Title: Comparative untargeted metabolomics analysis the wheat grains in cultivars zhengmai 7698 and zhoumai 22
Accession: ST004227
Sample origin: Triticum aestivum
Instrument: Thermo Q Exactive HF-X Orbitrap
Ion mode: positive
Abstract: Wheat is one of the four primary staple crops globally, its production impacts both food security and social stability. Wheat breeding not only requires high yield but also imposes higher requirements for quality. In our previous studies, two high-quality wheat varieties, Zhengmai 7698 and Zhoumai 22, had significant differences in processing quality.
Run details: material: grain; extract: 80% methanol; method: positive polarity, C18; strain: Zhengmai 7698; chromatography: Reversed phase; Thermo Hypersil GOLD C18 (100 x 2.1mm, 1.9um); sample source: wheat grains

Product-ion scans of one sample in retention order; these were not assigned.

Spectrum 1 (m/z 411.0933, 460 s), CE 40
86.097  1
97.065  1
109.065  1
218.871  1
319.195  1
337.206  1
339.220  1
396.072  1
411.094  100

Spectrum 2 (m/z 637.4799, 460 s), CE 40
79.054  1
110.933  2
178.058  2
300.967  5
309.873  2
322.776  2
351.994  2
466.177  2
537.021  2
637.482  100

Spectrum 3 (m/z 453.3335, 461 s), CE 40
81.071  1
188.045  9
189.050  1
215.252  6
300.944  1
300.984  1
453.333  100

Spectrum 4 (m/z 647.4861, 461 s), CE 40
71.940  3
133.876  4
163.793  3
250.085  4
300.954  24
304.675  4
335.218  6
647.488  100

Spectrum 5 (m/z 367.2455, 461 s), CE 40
56.965  1
90.977  3
204.129  1
214.119  1
220.935  2
300.966  2
335.215  3
339.243  1
353.217  3
367.245  100

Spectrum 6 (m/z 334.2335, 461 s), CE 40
56.965  4
62.982  3
84.960  4
90.977  9
108.051  3
178.085  3
220.935  3
264.076  2
280.157  13
300.946  7
300.986  4
302.143  4
316.225  3
321.226  4
334.234  100

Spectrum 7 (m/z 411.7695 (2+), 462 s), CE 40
214.522  100
319.194  55

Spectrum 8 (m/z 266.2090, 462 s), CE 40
69.071  1
81.071  1
84.960  1
95.086  1
98.984  1
152.965  1
153.154  1
249.187  1
249.875  1
266.209  100

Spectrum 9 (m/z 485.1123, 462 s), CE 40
53.900  2
53.927  10
53.930  7
132.831  2
213.886  10
213.925  10
213.962  3
300.961  4
452.356  7
453.368  11
467.315  2
485.113  100

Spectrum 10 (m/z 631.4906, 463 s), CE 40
52.951  2
81.070  2
300.955  4
346.309  3
631.490  100

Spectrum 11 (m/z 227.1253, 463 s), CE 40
90.977  100
158.964  19
215.056  2
227.126  19

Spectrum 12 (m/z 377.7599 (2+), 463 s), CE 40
56.966  7
57.071  7
69.034  2
69.071  3
71.086  5
85.029  2
95.086  2
97.029  6
98.976  7
158.997  5
214.327  4
214.353  12
283.193  7
296.735  2
300.965  4
301.203  2
313.214  3
336.220  4
345.240  11
354.231  4
377.761  100
398.274  3

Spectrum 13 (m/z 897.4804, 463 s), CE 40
136.931  68
154.942  59
172.953  42
298.986  36
300.272  14
300.887  12
300.957  56
301.017  16
316.994  24
319.194  54
337.206  52
337.273  19
473.198  25
897.480  100

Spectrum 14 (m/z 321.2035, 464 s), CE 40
213.843  24
213.868  100
300.966  33
321.208  87

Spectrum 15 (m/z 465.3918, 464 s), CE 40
86.097  7
132.938  4
300.937  6
300.979  23
419.860  4
433.344  10
465.390  100

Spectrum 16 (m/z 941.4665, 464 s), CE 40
158.200  17
176.925  23
215.060  20
239.910  16
300.961  81
302.956  39
320.965  100
348.962  27
384.974  20
588.168  19
709.286  18
733.415  25
788.146  21
895.455  39

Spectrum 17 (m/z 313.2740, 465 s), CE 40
57.071  3
71.086  2
73.047  9
91.058  4
225.043  2
248.989  2
265.020  5
266.999  19
268.000  3
281.051  11
282.051  3
283.030  26
284.031  5
297.046  6
299.062  100
299.258  2
300.063  21
313.274  9

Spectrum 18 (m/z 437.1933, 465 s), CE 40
70.066  1
95.086  1
136.931  1
154.942  1
300.956  1
303.120  1
437.193  100

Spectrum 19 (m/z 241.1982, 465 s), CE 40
58.066  5
69.070  3
75.027  89
93.037  85
95.085  4
107.052  10
115.058  15
181.049  11
185.133  3
196.097  4
209.013  4
209.115  36
210.991  7
211.027  9
213.168  7
214.077  5
227.019  27
227.045  18
228.092  5
229.000  38
229.021  7
241.198  100

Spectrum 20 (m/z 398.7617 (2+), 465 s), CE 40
56.966  18
57.071  8
64.978  11
71.074  8
86.097  53
125.000  20
163.016  25
184.074  8
194.936  8
200.201  14
215.874  12
262.923  14
313.206  14
319.195  86
320.198  15
321.210  25
337.205  69
338.207  10
339.221  39
351.221  6
478.329  100
479.333  18

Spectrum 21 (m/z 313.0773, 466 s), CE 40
57.071  3
71.086  2
73.047  9
91.058  4
95.086  2
225.043  3
265.020  5
266.999  19
267.999  2
281.051  12
283.030  24
284.031  4
297.046  6
299.062  100
300.062  14

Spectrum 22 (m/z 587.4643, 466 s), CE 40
60.062  3
64.978  5
69.893  3
90.977  5
111.878  3
177.054  3
300.943  13
300.986  10
587.461  100

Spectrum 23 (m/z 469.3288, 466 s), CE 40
64.978  6
135.003  8
209.234  3
214.121  13
214.147  42
300.944  7
300.983  7
301.090  4
332.946  5
351.186  6
401.163  29
402.162  5
467.720  4
469.324  100

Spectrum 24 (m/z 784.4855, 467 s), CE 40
60.082  3
71.074  2
86.097  21
124.938  6
125.000  17
146.982  5
184.073  100
300.967  3
461.204  14
725.499  3

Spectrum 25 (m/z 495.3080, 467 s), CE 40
55.035  3
90.976  4
104.107  3
122.972  2
245.110  2
300.972  13
304.829  2
351.180  3
435.248  2
449.034  2
456.221  2
477.297  3
495.303  100

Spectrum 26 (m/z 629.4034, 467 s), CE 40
81.070  5
300.934  6
300.975  30
337.208  4
373.977  4
629.399  100

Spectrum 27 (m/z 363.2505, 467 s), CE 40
84.960  1
90.977  57
128.003  1
158.964  28
165.053  2
226.952  20
264.181  1
297.065  2
300.961  3
318.209  2
336.220  5
363.251  100

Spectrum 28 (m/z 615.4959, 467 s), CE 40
81.071  4
123.995  2
215.931  21
300.947  4
300.979  3
457.817  2
569.904  3
615.494  100

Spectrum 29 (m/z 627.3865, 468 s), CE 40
77.043  4
94.971  4
170.932  4
300.965  13
527.611  4
627.387  100

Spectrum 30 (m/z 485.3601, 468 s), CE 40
53.900  1
53.923  1
53.927  3
53.930  2
90.977  1
216.792  1
216.818  2
300.949  1
300.985  1
453.372  2
471.380  1
485.364  100

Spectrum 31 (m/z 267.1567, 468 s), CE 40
56.965  1
57.071  1
81.070  1
136.062  3
196.076  1
267.157  100

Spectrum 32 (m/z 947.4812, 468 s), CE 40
286.990  100
300.955  31
301.013  9
710.404  8
879.498  82

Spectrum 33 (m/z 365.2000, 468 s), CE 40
56.966  9
81.070  2
90.977  2
110.976  3
152.083  4
165.091  4
185.046  3
203.053  5
215.247  9
225.081  3
237.081  2
239.096  2
333.173  42
334.178  4
347.258  11
351.184  100
352.183  8
365.202  8

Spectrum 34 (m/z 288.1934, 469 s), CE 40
90.977  100
220.935  64
288.194  10

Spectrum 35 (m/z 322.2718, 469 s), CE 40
67.055  1
218.870  1
300.972  1
322.269  100

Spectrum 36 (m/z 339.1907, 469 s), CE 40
69.070  1
300.955  2
325.168  1
339.190  100

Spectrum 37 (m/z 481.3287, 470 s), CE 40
74.075  1
90.977  1
99.098  1
114.113  1
176.835  1
213.859  1
213.889  3
213.929  8
213.965  2
215.769  5
215.791  5
215.817  2
264.088  1
300.974  3
320.820  1
449.339  20
450.347  1
467.352  2
481.332  100

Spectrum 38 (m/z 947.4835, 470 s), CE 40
105.132  8
124.938  9
167.906  8
215.814  96
268.979  9
286.991  100
300.959  25
879.498  85

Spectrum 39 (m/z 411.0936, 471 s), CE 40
56.966  1
86.097  2
125.000  1
216.086  3
300.978  1
319.194  2
321.210  1
337.205  2
339.224  1
396.072  1
411.094  100

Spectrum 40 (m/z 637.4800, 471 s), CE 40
79.055  2
225.794  2
246.908  2
271.895  2
278.063  2
300.966  9
364.020  2
368.369  2
637.481  100

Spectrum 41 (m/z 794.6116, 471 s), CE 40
116.076  4
195.003  22
300.957  13
301.017  5
484.326  5
518.595  3
794.616  100

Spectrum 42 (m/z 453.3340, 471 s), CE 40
90.977  1
95.086  1
188.045  8
189.050  1
300.945  1
300.985  1
317.207  4
453.334  100

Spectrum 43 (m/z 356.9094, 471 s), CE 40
62.983  13
69.070  2
73.047  25
75.044  5
81.070  3
84.960  2
90.977  100
91.058  23
93.054  4
95.086  3
107.053  5
215.054  28
217.082  7
220.935  57
270.976  6
285.009  3
287.007  13
288.922  68
300.969  7
320.254  3
339.190  7
342.999  4

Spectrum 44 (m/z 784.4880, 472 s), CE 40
60.082  4
71.074  3
86.097  25
98.985  2
124.938  6
125.000  17
146.982  4
184.074  100
215.261  3
461.204  11

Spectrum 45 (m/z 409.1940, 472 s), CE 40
55.055  3
56.965  3
62.983  7
67.055  2
69.070  3
81.070  3
83.086  4
86.097  4
90.977  12
95.086  3
109.101  3
119.086  3
133.101  3
159.117  2
300.956  10
317.179  6
319.197  3
323.196  8
335.190  5
341.206  100
342.212  7

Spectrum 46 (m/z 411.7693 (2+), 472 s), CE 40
69.070  13
81.070  13
86.097  62
95.086  13
97.065  12
109.101  13
125.000  18
163.016  26
214.515  29
214.555  17
319.194  100
320.199  17
321.209  41
337.205  75
339.221  71
340.223  15
380.208  13
396.073  13
502.329  66
503.334  16
504.345  53
505.348  18

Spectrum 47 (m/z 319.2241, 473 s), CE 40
215.751  1
300.954  2
301.214  43
302.218  4
319.220  100

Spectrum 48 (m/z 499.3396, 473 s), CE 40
86.097  3
90.977  52
125.827  2
158.196  2
158.964  23
216.152  9
216.179  8
226.952  52
300.965  5
418.449  2
455.354  2
467.314  3
481.330  3
492.996  2
499.340  100

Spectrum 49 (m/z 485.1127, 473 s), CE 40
53.899  4
53.902  2
53.927  10
53.930  6
58.029  2
64.978  3
92.960  2
300.965  13
348.350  2
405.354  2
453.373  6
485.112  100

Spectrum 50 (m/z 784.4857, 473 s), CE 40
60.081  3
71.074  2
86.097  22
124.937  4
125.000  16
146.982  4
184.073  100
461.204  9

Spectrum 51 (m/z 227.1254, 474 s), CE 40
90.977  100
158.964  17
214.912  3
227.123  19

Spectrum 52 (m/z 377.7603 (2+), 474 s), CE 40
56.966  7
57.071  34
67.055  2
69.034  2
69.071  2
71.086  19
85.029  3
85.102  11
95.086  2
97.029  6
98.976  8
111.044  12
140.023  2
158.997  6
216.820  9
283.194  8
300.972  2
313.212  2
336.221  4
354.231  5
377.761  100
398.274  3

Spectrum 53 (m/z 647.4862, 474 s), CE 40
71.940  3
300.937  6
300.991  5
465.228  3
647.486  100

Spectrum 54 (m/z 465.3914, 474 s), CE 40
111.007  1
217.080  12
250.992  1
300.962  4
339.190  2
433.344  3
465.390  100

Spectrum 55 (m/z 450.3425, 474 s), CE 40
64.978  16
81.070  8
159.933  8
300.965  22
315.190  13
320.256  19
450.345  100

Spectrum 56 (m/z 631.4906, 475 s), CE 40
57.071  1
81.070  2
95.086  1
124.989  1
255.047  1
300.938  2
300.979  3
316.155  1
494.661  1
506.896  1
631.492  100

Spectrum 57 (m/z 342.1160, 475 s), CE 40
56.965  2
57.071  1
62.982  4
84.960  1
90.977  1
142.938  3
181.051  2
216.147  1
216.173  4
257.043  1
264.168  1
293.178  4
300.962  1
311.127  9
311.189  11
324.199  4
325.206  1
329.200  13
342.116  100

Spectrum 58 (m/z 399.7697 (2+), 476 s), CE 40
56.966  29
57.071  9
71.074  10
86.097  69
125.000  23
163.016  26
184.074  9
214.668  23
296.294  13
313.205  18
319.194  28
320.197  22
321.210  67
322.215  10
337.205  19
338.209  15
339.221  100
340.225  20
353.237  9
478.329  97
479.332  43
480.333  9

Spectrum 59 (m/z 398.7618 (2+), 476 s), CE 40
56.966  17
64.978  12
71.074  9
86.097  55
125.000  19
163.016  23
184.074  9
194.935  7
214.209  20
262.923  12
296.294  8
313.206  13
317.179  9
319.195  88
320.197  16
321.210  24
337.205  64
338.208  10
339.221  37
351.224  6
478.329  100
479.334  19

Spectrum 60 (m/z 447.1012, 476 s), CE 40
73.048  3
90.977  8
91.058  2
142.938  32
300.949  2
311.126  100
312.131  3
379.114  20
379.179  3

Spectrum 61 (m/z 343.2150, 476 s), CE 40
56.966  15
57.071  2
71.952  2
82.945  3
84.960  3
142.939  27
181.049  10
240.233  9
282.279  10
293.179  26
294.181  3
300.959  6
311.127  87
311.190  100
311.230  3
312.130  7
312.193  10
325.204  3
327.185  3
329.200  98
330.204  6
343.219  51

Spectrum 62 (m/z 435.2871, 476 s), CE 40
64.978  43
65.066  30
81.070  31
90.977  41
214.233  39
214.269  70
300.980  76
421.224  100

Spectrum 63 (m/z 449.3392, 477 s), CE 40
86.097  2
90.977  2
95.069  2
144.934  2
154.942  4
215.013  6
215.039  14
300.975  5
311.127  2
313.123  12
381.111  3
449.337  100
